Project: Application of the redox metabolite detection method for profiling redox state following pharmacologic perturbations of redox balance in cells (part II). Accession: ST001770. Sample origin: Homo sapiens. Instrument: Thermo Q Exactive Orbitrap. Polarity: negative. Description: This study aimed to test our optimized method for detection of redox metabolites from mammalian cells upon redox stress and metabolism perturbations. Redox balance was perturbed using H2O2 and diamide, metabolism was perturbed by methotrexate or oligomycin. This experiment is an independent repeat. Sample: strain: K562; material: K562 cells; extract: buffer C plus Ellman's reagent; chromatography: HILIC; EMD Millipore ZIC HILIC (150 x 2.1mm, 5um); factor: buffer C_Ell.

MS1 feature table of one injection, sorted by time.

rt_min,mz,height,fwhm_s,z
2.06,114.038,3.8e5,15,-
2.06,804.580,3.2e5,21,-
2.06,233.155,2.5e5,10,-
2.06,91.178,2.1e5,30,-
2.06,422.231,2.0e5,10,-
2.06,474.135,1.9e5,12,-
2.06,679.127,1.8e5,6,-
2.06,263.628,1.7e5,6,-
2.06,344.027,1.7e5,7,-
2.06,305.097,1.6e5,7,-
2.06,226.181,1.4e5,6,-
2.06,223.029,1.3e5,3,-
2.06,337.331,1.1e5,3,-
2.08,315.081,2.1e5,9,-
2.10,214.018,1.0e6,6,-
2.10,81.046,7.8e5,64,-
2.10,242.176,5.0e5,6,-
2.10,229.135,4.6e5,7,1
2.10,351.034,3.6e5,7,1
2.10,347.244,3.3e5,7,1
2.10,742.543,3.0e5,32,-
2.10,258.008,2.6e5,6,-
2.10,430.145,2.6e5,12,1
2.10,168.984,2.3e5,9,-
2.10,778.565,2.1e5,28,1
2.10,239.140,2.1e5,15,-
2.10,261.946,1.8e5,6,-
2.10,185.119,1.6e5,9,-
2.10,370.108,1.4e5,4,-
2.10,233.093,1.3e5,4,-
2.10,277.018,1.1e5,4,-
2.10,239.060,1.1e5,9,-
2.10,528.295,1.0e5,5,-
2.10,437.268,1.0e5,9,-
2.10,292.192,9.1e4,9,-
2.10,580.327,8.1e4,4,-
2.10,599.321,7.6e4,6,-
2.10,285.207,7.3e4,4,-
2.10,449.327,7.2e4,6,-
2.10,253.145,6.9e4,13,-
2.10,371.067,6.1e4,15,-
2.10,524.300,6.1e4,9,-
2.10,698.517,6.0e4,6,-
2.10,365.198,6.0e4,6,-
2.11,646.156,7.2e4,9,-
2.11,457.054,7.0e4,9,-
2.13,393.982,3.3e5,9,1
2.13,514.285,3.1e5,8,1
2.13,255.984,3.1e5,9,-
2.13,767.532,2.8e5,17,-
2.13,257.981,2.3e5,10,-
2.13,517.989,1.8e5,9,1
2.13,281.060,1.6e5,9,-
2.13,845.581,1.5e5,17,-
2.13,141.092,1.5e5,11,-
2.13,289.932,1.4e5,6,-
2.13,321.001,1.3e5,11,-
2.13,259.948,1.2e5,7,-
2.13,341.281,1.2e5,9,-
2.13,238.109,1.1e5,13,-
2.13,243.171,1.0e5,6,-
2.13,313.120,1.0e5,10,-
2.13,235.134,8.7e4,15,-
2.13,674.489,8.2e4,17,-
2.13,295.228,7.2e4,6,-
2.13,334.017,6.9e4,9,-
2.13,391.140,6.4e4,4,-
2.15,521.994,7.3e4,12,-
2.17,295.898,4.2e5,6,-
2.17,166.010,4.0e5,9,-
2.17,170.028,2.5e5,11,-
2.17,117.929,1.9e5,17,-
2.17,297.896,1.5e5,6,-
2.17,239.997,1.4e5,4,-
2.17,159.103,1.4e5,9,-
2.17,243.974,9.7e4,4,-
2.17,114.934,9.3e4,32,-
2.17,236.125,7.8e4,11,-
2.17,220.147,7.3e4,15,-
2.17,390.171,5.8e4,6,-
2.20,171.103,7.3e5,17,-
2.20,268.065,4.5e5,7,1
2.20,291.920,3.9e5,5,-
2.20,254.698,3.5e5,10,-
2.20,289.923,1.8e5,6,-
2.20,76.970,1.8e5,86,-
2.20,823.585,1.5e5,32,-
2.20,215.083,1.4e5,9,-
2.20,318.986,1.4e5,6,-
2.20,145.087,1.3e5,11,-
2.20,260.493,1.3e5,9,-
2.20,110.991,1.2e5,9,-
2.20,238.067,1.2e5,7,-
2.20,231.124,1.1e5,6,-
2.20,127.077,9.5e4,9,-
2.20,87.009,7.2e4,9,-
2.20,228.161,5.9e4,6,-
2.20,460.331,5.8e4,9,-
2.22,349.087,1.7e5,14,1
2.22,561.970,1.0e5,7,-
2.22,293.918,8.0e4,6,-
2.24,245.130,9.6e5,5,1
2.24,350.119,7.3e5,6,1
2.24,174.056,4.6e5,13,-
2.24,464.302,4.1e5,8,1
2.24,372.157,3.8e5,7,1
2.24,207.012,3.8e5,9,-
2.24,203.558,3.5e5,9,-
2.24,157.087,2.2e5,37,-
2.24,557.082,2.2e5,6,1
2.24,154.088,2.1e5,13,-
2.24,175.098,2.1e5,9,-
2.24,263.576,2.0e5,4,-
2.24,344.036,2.0e5,7,-
2.24,429.628,1.9e5,10,2
2.24,240.584,1.9e5,4,-
2.24,236.039,1.9e5,5,-
2.24,408.124,1.8e5,4,-
2.24,238.128,1.5e5,14,-
2.24,273.171,1.5e5,6,-
2.24,548.147,1.5e5,4,-
2.24,260.114,1.4e5,4,-
2.24,129.018,1.4e5,17,-
2.24,183.103,1.4e5,9,-
2.24,185.987,1.3e5,15,-
2.24,135.945,1.3e5,78,-
2.24,464.186,1.2e5,4,-
2.24,272.141,1.2e5,6,-
2.24,843.565,1.2e5,13,-
2.24,241.145,1.1e5,4,-
2.24,194.082,1.1e5,13,-
2.24,302.991,1.0e5,6,-
2.24,501.666,9.8e4,6,2
2.24,385.210,9.6e4,3,-
2.24,135.045,8.9e4,13,-
2.24,255.631,8.9e4,5,-
2.24,378.242,8.7e4,15,-
2.24,545.974,8.6e4,7,-
2.24,228.205,8.5e4,11,-
2.24,462.287,8.5e4,6,-
2.24,364.135,8.2e4,4,-
2.24,488.152,8.2e4,6,-
2.24,381.124,8.2e4,10,1
2.24,261.107,8.0e4,6,-
2.24,768.535,7.7e4,13,-
2.24,407.130,7.3e4,9,-
2.24,279.081,7.1e4,5,-
2.24,514.673,7.0e4,11,-
2.24,301.158,6.5e4,6,-
2.24,529.997,6.3e4,6,-
2.24,297.171,5.9e4,6,-
2.24,487.650,5.9e4,6,-
2.26,236.093,5.3e5,7,1
2.28,452.096,6.2e5,10,1
2.28,236.002,3.5e5,11,-
2.28,795.562,1.6e5,32,-
2.28,250.145,1.3e5,6,-
2.28,255.032,1.3e5,11,-
2.28,309.102,1.1e5,6,-
2.28,199.098,1.0e5,19,-
2.28,167.048,9.8e4,11,-
2.28,529.165,9.5e4,5,-
2.28,261.134,8.3e4,5,-
2.28,875.628,7.7e4,9,-
2.28,331.188,7.0e4,7,-
2.28,257.176,6.9e4,6,-
2.28,294.135,6.6e4,6,-
2.28,776.551,6.3e4,17,-
2.28,531.086,5.9e4,9,-
2.31,202.109,8.8e5,19,1
2.31,197.012,3.1e5,13,-
2.31,192.013,2.8e5,11,-
2.31,239.056,2.0e5,11,-
2.31,279.992,1.5e5,11,-
2.31,206.004,1.5e5,11,-
2.31,503.982,1.4e5,11,-
2.31,138.056,1.3e5,11,-
2.31,128.072,1.1e5,24,-
2.31,805.584,8.5e4,30,-
2.31,832.575,7.9e4,15,-
2.31,230.640,7.3e4,9,-
2.31,752.550,7.2e4,13,-
2.31,168.050,7.0e4,15,-
2.31,265.072,6.1e4,6,-
2.31,128.993,5.9e4,11,-
2.35,141.983,9.8e5,13,-
2.35,143.980,3.5e5,13,-
2.35,126.996,2.3e5,13,-
2.35,96.970,1.2e5,82,-
2.35,156.983,1.1e5,11,-
2.35,163.062,1.0e5,17,-
2.35,695.468,7.5e4,6,-
2.35,423.965,7.5e4,14,-
2.35,239.968,7.1e4,9,-
2.35,336.996,6.8e4,6,-
2.35,129.065,6.8e4,15,-
2.35,155.072,6.0e4,13,-
2.35,445.947,5.9e4,11,-
2.38,168.013,1.6e5,15,-
2.38,93.035,1.2e5,24,-
2.38,183.103,6.6e4,11,-
2.42,213.964,2.6e5,11,-
2.42,178.983,2.1e5,9,-
2.42,145.051,6.2e4,19,-
2.42,619.437,6.1e4,4,-
2.45,73.030,3.5e5,97,-
2.45,203.002,2.0e5,11,-
2.45,139.023,7.2e4,9,-
2.45,170.028,6.3e4,17,-
2.45,118.041,5.9e4,13,-
2.49,172.992,9.4e5,11,-
2.49,125.025,9.1e4,15,-
2.49,225.077,6.8e4,11,-
2.49,199.134,5.8e4,9,-
2.53,151.040,5.2e5,13,1
2.53,195.066,2.9e5,13,-
2.53,149.000,1.9e5,9,-
2.53,136.017,1.1e5,11,-
2.53,78.011,8.9e4,28,-
2.53,169.087,6.1e4,17,-
2.53,105.020,6.0e4,11,-
2.53,248.973,6.0e4,32,-
2.56,206.082,3.3e5,22,-
2.56,171.012,2.5e5,13,-
2.56,179.001,2.1e5,9,-
2.56,182.082,1.5e5,22,-
2.56,185.082,8.2e4,24,-
2.56,161.009,7.6e4,19,-
2.56,164.036,7.6e4,13,-
2.56,155.108,6.2e4,24,-
2.60,95.980,1.2e5,35,-
2.60,149.992,8.8e4,28,-
2.60,200.003,7.6e4,15,-
2.60,153.979,7.6e4,19,-
2.60,103.999,6.3e4,13,-
2.60,413.942,6.1e4,17,-
2.60,417.075,6.1e4,6,-
2.63,131.071,3.8e5,17,-
2.63,100.986,3.5e5,105,-
2.63,74.025,2.6e5,19,-
2.63,165.056,1.7e5,17,-
2.63,74.991,1.5e5,54,-
2.63,381.982,1.4e5,12,1
2.63,90.971,9.1e4,15,-
2.63,92.022,8.8e4,15,-
2.63,135.002,8.6e4,45,-
2.63,389.987,8.2e4,15,1
2.63,261.150,6.7e4,6,-
2.63,130.087,6.4e4,28,-
2.65,549.951,1.2e5,17,1
2.65,227.140,1.0e5,29,-
2.67,513.155,4.8e5,38,1
2.67,214.049,1.3e5,17,-
2.67,224.985,1.0e5,8,-
2.67,722.517,7.8e4,17,-
2.67,292.192,7.5e4,28,-
2.67,220.019,7.2e4,17,-
2.67,206.047,6.6e4,32,-
2.67,438.038,6.4e4,14,-
2.67,416.056,6.2e4,6,-
2.71,179.000,2.5e5,24,-
2.71,83.014,1.7e5,11,-
2.71,380.065,1.2e5,14,-
2.71,155.000,7.2e4,13,-
2.74,126.012,8.7e5,11,1
2.74,158.082,6.9e5,17,-
2.74,220.065,2.5e5,16,-
2.74,520.072,1.9e5,10,1
2.74,373.056,1.4e5,13,1
2.74,135.045,1.4e5,26,-
2.74,373.066,9.7e4,13,-
2.74,393.042,8.7e4,13,-
2.74,221.946,8.6e4,7,-
2.74,315.079,8.3e4,15,2
2.74,137.941,6.6e4,22,-
2.74,207.139,6.5e4,30,-
2.74,238.109,6.2e4,12,-
2.76,253.061,1.0e5,12,-
2.78,161.989,7.9e5,86,1
2.78,194.011,5.7e5,90,-
2.78,296.083,4.3e5,14,1
2.78,181.991,2.2e5,75,-
2.78,149.993,2.0e5,30,-
2.78,318.065,1.6e5,12,-
2.78,407.002,1.5e5,20,1
2.78,306.965,1.4e5,45,-
2.78,143.072,1.0e5,54,-
2.78,241.120,9.9e4,13,-
2.78,126.905,9.1e4,9,-
2.78,700.505,8.7e4,15,-
2.78,84.009,8.6e4,60,-
2.78,114.934,7.3e4,26,-
2.81,179.992,2.3e5,67,-
2.81,241.217,1.7e5,38,-
2.81,174.102,1.7e5,13,-
2.81,72.009,1.3e5,9,-
2.81,218.985,9.1e4,34,-
2.81,129.044,9.1e4,13,-
2.81,242.013,8.9e4,13,-
2.81,194.050,8.1e4,13,-
2.81,220.147,7.3e4,5,-
2.81,310.003,6.1e4,6,-
2.85,150.002,2.8e5,73,-
2.85,209.046,1.8e5,15,-
2.85,171.066,1.2e5,65,-
2.85,294.180,9.7e4,15,-
2.85,102.064,8.3e4,28,-
2.85,213.186,8.3e4,41,-
2.85,172.073,7.7e4,11,-
2.85,324.949,7.6e4,20,-
2.85,159.103,6.9e4,30,-
2.85,452.969,6.3e4,6,-
2.87,348.978,8.6e4,9,-
2.89,179.989,3.2e5,77,-
2.89,156.067,2.1e5,15,-
2.89,400.164,1.7e5,14,-
2.89,284.957,1.6e5,43,-
2.89,122.968,1.6e5,71,-
2.89,188.939,1.4e5,52,-
2.89,116.960,9.1e4,54,-
2.89,137.036,9.0e4,47,-
2.89,167.058,8.7e4,63,-
2.89,97.983,6.7e4,30,-
2.92,188.986,4.9e5,9,-
2.92,397.948,2.5e5,18,-
2.92,188.093,2.3e5,17,-
2.92,133.995,1.8e5,67,-
2.92,185.155,8.7e4,47,-
2.92,91.055,6.9e4,9,-
2.96,134.061,5.0e5,15,-
2.96,200.033,1.8e5,15,-
2.96,148.024,1.2e5,54,-
2.96,133.087,1.0e5,17,-
2.96,219.969,1.0e5,54,-
2.96,125.036,7.2e4,13,-
2.96,168.050,7.1e4,15,-
2.96,357.062,7.1e4,11,-
2.96,92.022,6.3e4,13,-
2.96,113.036,6.1e4,9,-
2.98,423.124,1.5e5,21,-
2.99,175.025,3.5e5,78,-
2.99,179.000,2.4e5,24,-
2.99,235.171,1.6e5,56,-
2.99,121.983,1.4e5,60,-
2.99,144.046,1.2e5,13,-
2.99,172.041,1.1e5,11,-
2.99,214.072,9.8e4,9,-
2.99,424.023,8.4e4,13,-
2.99,180.999,6.9e4,11,-
2.99,255.051,6.9e4,11,-
3.01,442.933,1.4e5,14,-
3.01,434.071,6.3e4,30,-
3.03,468.954,7.7e5,35,1
3.03,328.152,3.6e5,18,-
3.03,188.035,3.1e5,13,-
3.03,178.985,2.6e5,37,-
3.03,415.008,1.8e5,19,-
3.03,149.994,1.5e5,24,-
3.03,200.166,9.8e4,15,-
3.03,273.092,9.0e4,18,-
3.03,87.009,9.0e4,54,-
3.03,111.020,8.8e4,15,-
3.03,220.019,8.1e4,13,-
3.03,222.971,6.7e4,6,-
3.03,481.068,6.0e4,10,1
3.03,290.105,5.8e4,6,-
3.07,366.970,4.8e5,13,-
3.07,343.100,8.3e4,10,-
3.07,169.087,6.7e4,22,-
3.07,244.946,6.3e4,13,-
3.07,306.156,6.0e4,9,-
3.10,165.078,1.4e5,11,-
3.10,262.975,1.3e5,39,-
3.10,245.093,1.0e5,14,-
3.10,151.993,9.3e4,54,-
3.10,244.156,9.1e4,13,-
3.10,94.993,8.0e4,30,-
3.10,598.213,7.0e4,11,1
3.10,249.150,6.8e4,13,-
3.14,91.022,9.3e5,28,-
3.14,356.048,3.8e5,14,1
3.14,122.007,2.0e5,73,-
3.14,365.082,1.4e5,14,-
3.14,130.931,1.4e5,17,-
3.14,149.000,1.4e5,17,-
3.14,143.916,1.2e5,24,-
3.14,177.092,1.2e5,56,-
3.14,123.902,1.0e5,15,-
3.14,114.056,6.5e4,17,-
3.17,117.056,7.0e5,30,-
3.17,128.035,3.8e5,39,-
3.17,195.004,3.0e5,73,-
3.17,599.021,2.6e5,14,1
3.17,415.024,2.3e5,15,1
3.17,288.109,2.0e5,18,1
3.17,105.936,1.5e5,13,-
3.17,379.144,1.4e5,14,-
3.17,198.990,1.4e5,19,-
3.17,123.009,1.0e5,13,-
3.17,391.005,9.3e4,13,-
